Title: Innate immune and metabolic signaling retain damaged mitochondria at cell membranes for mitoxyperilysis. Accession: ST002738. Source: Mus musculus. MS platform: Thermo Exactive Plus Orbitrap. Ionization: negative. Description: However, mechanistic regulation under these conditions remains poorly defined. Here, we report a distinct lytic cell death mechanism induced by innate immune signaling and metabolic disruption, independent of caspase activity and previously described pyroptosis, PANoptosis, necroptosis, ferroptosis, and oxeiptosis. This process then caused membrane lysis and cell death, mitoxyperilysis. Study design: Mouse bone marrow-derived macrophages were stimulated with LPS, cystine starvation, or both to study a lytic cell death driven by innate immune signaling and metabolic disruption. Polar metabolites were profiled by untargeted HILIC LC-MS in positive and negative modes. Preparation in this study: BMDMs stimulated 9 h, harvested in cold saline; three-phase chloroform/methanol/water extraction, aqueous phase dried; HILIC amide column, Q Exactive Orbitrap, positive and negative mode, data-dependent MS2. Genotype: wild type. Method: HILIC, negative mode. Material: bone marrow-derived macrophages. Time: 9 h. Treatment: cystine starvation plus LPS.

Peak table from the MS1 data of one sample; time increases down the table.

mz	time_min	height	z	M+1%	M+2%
136.8620	10.91	8.5e4	-	-	-
138.8601	10.91	7.4e4	-	-	-
229.1344	10.91	7.2e4	-	-	-
846.5081	10.91	6.8e4	-	-	-
831.5057	10.91	6.7e4	-	-	-
819.5415	10.91	6.1e4	-	-	-
185.1183	10.91	5.4e4	-	-	-
307.0976	10.91	5.1e4	-	-	-
800.5484	10.91	4.9e4	-	-	-
275.0356	10.91	3.9e4	-	-	-
416.0218	10.91	3.4e4	-	-	-
844.4915	10.91	3.4e4	-	-	-
309.1077	10.91	3.3e4	-	-	-
367.2441	10.91	3.2e4	-	-	-
412.2009	10.91	3.2e4	-	-	-
541.1016	10.91	3.0e4	-	-	-
833.5210	10.95	8.0e5	-	-	-
544.3166	10.95	4.1e5	-	-	-
734.5009	10.95	3.1e5	1	43	-
821.5579	10.95	1.4e5	1	41	-
171.1390	10.95	1.1e5	-	-	-
554.3026	10.95	9.8e4	-	-	-
275.1034	10.95	7.5e4	-	-	-
849.5551	10.95	7.5e4	-	-	-
476.2782	10.95	6.9e4	-	-	-
124.0073	10.95	6.5e4	-	-	-
720.4844	10.95	6.4e4	-	-	-
802.5639	10.95	5.6e4	-	-	-
152.0023	10.95	4.8e4	-	-	-
821.5223	10.95	4.8e4	-	-	-
204.0336	10.95	4.5e4	-	-	-
848.5042	10.95	4.0e4	-	-	-
542.3375	10.99	4.5e5	-	-	-
316.0817	10.99	2.8e5	-	-	-
164.8380	10.99	2.3e5	-	-	-
259.1297	10.99	1.9e5	1	25	-
807.5057	10.99	1.7e5	-	-	-
185.1117	10.99	1.4e5	-	-	-
194.0458	10.99	7.9e4	-	-	-
748.5182	10.99	5.1e4	-	-	-
890.5876	10.99	4.9e4	-	-	-
245.1027	10.99	4.2e4	-	-	-
104.0434	10.99	3.2e4	-	-	-
163.8402	10.99	3.1e4	-	-	-
320.1137	10.99	3.0e4	-	-	-
554.3469	11.03	9.0e5	1	25	-
588.2607	11.03	4.0e5	-	-	-
134.0612	11.03	2.9e5	-	-	-
590.2575	11.03	2.3e5	-	-	-
538.2674	11.03	2.3e5	-	-	-
706.4690	11.03	1.4e5	1	43	-
201.0549	11.03	1.3e5	-	-	-
318.0787	11.03	1.1e5	-	-	-
112.0152	11.03	9.8e4	-	-	-
492.3454	11.03	8.7e4	-	-	-
165.0782	11.03	7.8e4	-	-	-
345.0680	11.03	7.2e4	-	-	-
342.2001	11.03	6.2e4	-	-	-
659.5143	11.03	5.4e4	-	-	-
289.0521	11.03	5.0e4	-	-	-
376.2242	11.03	3.7e4	-	-	-
183.1026	11.03	3.2e4	-	-	-
804.5429	11.03	3.1e4	-	-	-
309.0914	11.07	6.5e5	1	14	-
528.2856	11.07	5.1e5	1	23	27
360.1599	11.07	1.6e5	-	-	-
287.0551	11.07	1.4e5	-	-	-
450.2625	11.07	1.1e5	-	-	-
396.1365	11.07	9.6e4	-	-	-
149.0607	11.07	8.5e4	-	-	-
292.1222	11.07	7.8e4	-	-	-
896.5909	11.07	7.5e4	-	-	-
552.3297	11.07	7.0e4	-	-	-
296.0789	11.07	6.8e4	-	-	-
115.0764	11.07	6.8e4	-	-	-
451.1655	11.07	5.4e4	-	-	-
127.0764	11.07	4.4e4	-	-	-
164.0718	11.07	3.9e4	-	-	-
326.7594	11.07	3.3e4	-	-	-
246.1167	11.07	3.3e4	-	-	-
466.3298	11.11	1.7e5	-	-	-
516.2858	11.11	1.7e5	-	-	-
135.0452	11.11	1.5e5	-	-	-
279.1115	11.11	1.4e5	-	-	-
466.2936	11.11	1.4e5	-	-	-
281.1084	11.11	5.1e4	-	-	-
222.0772	11.11	5.1e4	-	-	-
736.5069	11.11	4.1e4	-	-	-
847.5113	11.11	3.1e4	-	-	-
762.5326	11.15	1.4e5	1	71	-
163.0401	11.15	1.4e5	-	-	-
277.1191	11.15	1.3e5	-	-	-
177.0227	11.15	8.5e4	-	-	-
394.1442	11.15	8.4e4	-	-	-
229.1192	11.15	7.4e4	-	-	-
430.1207	11.15	7.1e4	-	-	-
277.9777	11.15	3.4e4	-	-	-
130.9573	11.15	3.3e4	-	-	-
140.9830	11.15	3.2e4	-	-	-
217.0651	11.15	3.1e4	-	-	-
